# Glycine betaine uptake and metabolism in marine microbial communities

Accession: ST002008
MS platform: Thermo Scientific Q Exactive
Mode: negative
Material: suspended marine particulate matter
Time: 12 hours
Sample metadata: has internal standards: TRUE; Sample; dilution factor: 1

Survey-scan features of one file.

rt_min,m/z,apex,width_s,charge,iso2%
7.52,106.0399,7.4e6,4,-,-
7.52,107.0351,5.2e6,4,-,-
7.52,121.0508,2.7e6,7,-,-
7.52,109.0395,2.2e6,4,-,-
7.52,132.0556,2.0e6,4,-,-
7.52,145.0509,1.6e6,5,-,-
7.52,83.0238,1.5e6,5,-,-
7.52,131.0352,1.1e6,7,-,-
7.55,142.9162,2.6e6,25,-,-
7.60,106.0399,4.8e6,4,-,-
7.60,107.0351,1.5e6,4,-,-
7.71,61.9951,1.1e7,62,-,-
7.71,60.9826,1.5e6,4,-,-
7.71,304.6803,1.1e6,55,-,-
7.72,303.6812,1.6e6,61,-,-
7.74,60.9831,1.4e6,11,-,-
7.77,61.0010,1.2e6,3,-,-
7.78,140.9182,2.0e6,5,-,-
7.81,60.9918,7.3e8,70,-,-
7.89,60.9878,6.6e6,52,-,-
8.02,248.9731,8.3e7,382,1,-
8.02,107.0351,6.6e6,4,-,-
8.02,61.9870,6.4e6,4,-,-
8.02,106.0398,6.2e6,5,-,-
8.02,121.0508,2.6e6,5,-,-
8.02,132.0556,2.0e6,4,-,-
8.02,109.0395,1.7e6,4,-,-
8.02,145.0509,1.4e6,4,-,-
8.02,133.0509,1.4e6,6,-,-
8.02,122.0348,1.4e6,5,-,-
8.02,166.0534,1.2e6,489,-,-
8.05,60.9830,1.4e6,13,-,-
8.10,106.0398,5.4e6,10,-,-
8.10,60.0079,2.6e6,36,-,-
8.10,83.0238,2.0e6,6,-,-
8.13,60.9829,1.2e6,6,-,-
8.24,60.9918,6.0e8,45,1,-
8.33,60.9830,1.2e6,20,-,-
8.36,134.8936,3.2e6,47,-,-
8.43,94.9794,1.8e6,22,-,-
